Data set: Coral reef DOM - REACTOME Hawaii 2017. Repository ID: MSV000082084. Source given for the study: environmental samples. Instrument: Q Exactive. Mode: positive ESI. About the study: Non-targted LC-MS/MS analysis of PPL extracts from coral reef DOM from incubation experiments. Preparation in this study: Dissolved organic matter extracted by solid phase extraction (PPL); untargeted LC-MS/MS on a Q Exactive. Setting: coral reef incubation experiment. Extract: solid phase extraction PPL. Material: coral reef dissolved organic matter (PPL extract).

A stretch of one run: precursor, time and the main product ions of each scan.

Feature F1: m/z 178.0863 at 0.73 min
strong (>30%): 151.039
medium (5-30%): 133.028 172.943 178.086

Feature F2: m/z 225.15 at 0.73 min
strong (>30%): 84.081 102.091 180.074 225.149
medium (5-30%): 85.084 103.095 118.080 127.085 133.065 134.068 151.075 179.070 180.038 193.115 207.085 216.145
weak (<5%): 85.089 86.097 105.070 179.034

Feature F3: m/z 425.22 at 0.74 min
strong (>30%): 312.159 344.186 357.218
medium (5-30%): 83.049 126.055 239.107 251.107 314.175 326.175 371.234 389.244

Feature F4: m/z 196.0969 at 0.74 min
strong (>30%): 151.039 178.086
medium (5-30%): 133.028 196.097

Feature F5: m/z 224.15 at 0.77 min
strong (>30%): 84.081 102.091 179.070 224.146
medium (5-30%): 179.034 215.141
weak (<5%): 105.070 133.065 151.075 192.102 206.081

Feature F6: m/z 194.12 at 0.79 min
strong (>30%): 121.065 149.060 194.118
medium (5-30%): 107.049 151.075 167.070
weak (<5%): 170.974

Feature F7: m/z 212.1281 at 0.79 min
strong (>30%): 149.060 194.118
medium (5-30%): 121.065 133.065 151.075 163.075 167.070 212.128
weak (<5%): 189.000

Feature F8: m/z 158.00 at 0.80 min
strong (>30%): 97.008 106.992 125.003
medium (5-30%): 78.997

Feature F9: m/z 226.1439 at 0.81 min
strong (>30%): 151.075 208.133
medium (5-30%): 105.070 133.065 163.075 181.086
weak (<5%): 226.144

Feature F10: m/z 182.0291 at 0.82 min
strong (>30%): 159.013
medium (5-30%): 116.966 130.982 144.997 156.998 164.107
weak (<5%): 119.049

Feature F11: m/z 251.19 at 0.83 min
strong (>30%): 117.091 163.075
medium (5-30%): 111.044 128.070 135.081 170.081 175.133 178.086 181.086 188.092 192.103 206.117
weak (<5%): 176.107

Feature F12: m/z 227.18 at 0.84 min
strong (>30%): 100.112 152.079 209.137
medium (5-30%): 106.073 133.065 134.068 151.076 164.079 209.165
weak (<5%): 105.070 182.089 209.095

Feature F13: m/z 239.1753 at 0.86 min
strong (>30%): 194.118
medium (5-30%): 121.065 149.060 151.075 208.133

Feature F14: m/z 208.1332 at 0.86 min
strong (>30%): 105.070 133.065 151.075 208.133
medium (5-30%): 79.054 91.054 163.075

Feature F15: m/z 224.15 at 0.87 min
strong (>30%): 179.070 224.147
medium (5-30%): 84.081 97.028 102.091 133.065 165.054 179.035 179.126 192.102 206.082 215.141
weak (<5%): 178.122 193.105

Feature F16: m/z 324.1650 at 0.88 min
strong (>30%): 306.154 324.165
medium (5-30%): 84.045 85.028 87.044 88.076 98.060 111.044 112.051 116.070 118.086 121.028 126.055 127.039 128.071 130.086 142.086 144.102 146.081 160.097 165.054 168.065 181.050 204.123 274.128 288.107 288.144 292.139

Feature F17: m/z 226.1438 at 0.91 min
strong (>30%): 151.075 208.133
medium (5-30%): 105.070 133.065 163.075 181.086
weak (<5%): 226.144

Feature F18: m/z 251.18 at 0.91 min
strong (>30%): 163.075
medium (5-30%): 135.080 181.086 206.118
weak (<5%): 176.107

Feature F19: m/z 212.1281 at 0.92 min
strong (>30%): 149.060 167.070 194.118
medium (5-30%): 121.065 133.065 151.075 163.075 212.128

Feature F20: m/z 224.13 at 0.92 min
strong (>30%): 179.070
medium (5-30%): 84.081 102.091 179.035 191.094 192.102 224.128
weak (<5%): 215.141

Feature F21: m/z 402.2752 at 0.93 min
strong (>30%): 267.101 312.159 357.218
medium (5-30%): 164.107
weak (<5%): 194.118

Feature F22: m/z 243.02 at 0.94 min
strong (>30%): 197.963 215.974 243.021
medium (5-30%): 168.965 169.968 196.960 198.068 199.979 214.970 228.002
weak (<5%): 91.050 111.044 121.065 198.975

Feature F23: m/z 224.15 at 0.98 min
strong (>30%): 179.070 224.147
medium (5-30%): 84.081 102.091 179.035 192.102

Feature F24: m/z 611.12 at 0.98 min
strong (>30%): 242.018 244.015
medium (5-30%): 287.075 289.073

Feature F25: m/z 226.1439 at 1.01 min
strong (>30%): 151.075 208.133
medium (5-30%): 105.070 133.065 163.075 181.086
weak (<5%): 226.144

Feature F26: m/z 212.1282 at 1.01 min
strong (>30%): 149.060 194.117
medium (5-30%): 121.065 167.070 212.128

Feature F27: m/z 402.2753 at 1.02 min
strong (>30%): 312.159 357.218
medium (5-30%): 194.118 239.106 251.106 267.101 314.175
weak (<5%): 164.107

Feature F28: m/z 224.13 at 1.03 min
strong (>30%): 179.070
medium (5-30%): 84.081 102.091 179.035 192.102 224.128

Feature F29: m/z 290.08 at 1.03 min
strong (>30%): 245.019
medium (5-30%): 199.961 217.971 244.015
weak (<5%): 198.958 244.948 262.956

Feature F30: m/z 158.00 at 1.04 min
strong (>30%): 97.008 106.992 125.003
medium (5-30%): 78.997

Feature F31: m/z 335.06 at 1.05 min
strong (>30%): 290.003
medium (5-30%): 244.946 262.956 290.138

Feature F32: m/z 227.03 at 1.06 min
strong (>30%): 152.079 209.137
medium (5-30%): 100.112 106.073 133.065 134.068 151.075 164.079

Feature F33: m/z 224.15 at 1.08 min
strong (>30%): 179.070
medium (5-30%): 84.080 102.091 179.035 192.102 224.147

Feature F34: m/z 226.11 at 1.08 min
strong (>30%): 151.075 208.133
medium (5-30%): 105.070 133.065 163.075 181.086

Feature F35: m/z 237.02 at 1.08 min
strong (>30%): 146.060 164.107 192.102 192.138
medium (5-30%): 119.049 131.118 149.060 213.019 227.035 229.014
weak (<5%): 91.054 165.055

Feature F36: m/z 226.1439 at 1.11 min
strong (>30%): 151.075 208.133
medium (5-30%): 105.070 133.065 163.075 181.086
weak (<5%): 208.105 226.144

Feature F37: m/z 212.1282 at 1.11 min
strong (>30%): 149.060 194.118
medium (5-30%): 121.065 167.070 212.128

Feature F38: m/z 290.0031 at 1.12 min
strong (>30%): 216.951 244.946 245.019 262.956 290.003
medium (5-30%): 199.961 244.015
weak (<5%): 90.046 246.961

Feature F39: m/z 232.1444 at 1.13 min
strong (>30%): 126.103 232.145
medium (5-30%): 107.049

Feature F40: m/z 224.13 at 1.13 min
strong (>30%): 179.070
medium (5-30%): 84.080 102.091 179.035 192.102 224.128

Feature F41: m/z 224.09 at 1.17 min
strong (>30%): 179.070
medium (5-30%): 84.081 102.091 179.034 192.102 224.092

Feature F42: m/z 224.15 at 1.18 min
strong (>30%): 179.070
medium (5-30%): 84.081 102.091 179.034 192.102 224.147

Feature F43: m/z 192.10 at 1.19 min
strong (>30%): 119.049 119.994 165.055 192.102
medium (5-30%): 91.054 123.964 147.044 149.060
weak (<5%): 88.021 99.044

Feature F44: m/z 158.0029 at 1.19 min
strong (>30%): 97.008 106.992 125.003
medium (5-30%): 78.997

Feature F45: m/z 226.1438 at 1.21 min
strong (>30%): 151.075 208.133
medium (5-30%): 105.070 133.065 163.075 181.050 181.086 208.098
weak (<5%): 226.143

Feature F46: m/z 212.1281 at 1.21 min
strong (>30%): 149.060 194.118
medium (5-30%): 121.065 167.034 167.070 212.128

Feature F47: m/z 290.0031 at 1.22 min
strong (>30%): 216.951 244.946 262.956 290.003
medium (5-30%): 90.046 244.015 245.019 246.961
weak (<5%): 120.057

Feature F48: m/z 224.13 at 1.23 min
strong (>30%): 179.034 179.070
medium (5-30%): 84.081 102.091 192.102 224.128

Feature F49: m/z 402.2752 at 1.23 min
strong (>30%): 312.159 357.218
medium (5-30%): 164.107 194.117 239.107 251.107 314.175

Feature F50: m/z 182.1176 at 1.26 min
strong (>30%): 119.049 164.107
medium (5-30%): 137.060
weak (<5%): 91.054 182.117

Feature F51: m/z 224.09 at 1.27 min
strong (>30%): 179.034 179.070
medium (5-30%): 84.081 102.091 192.102 224.092
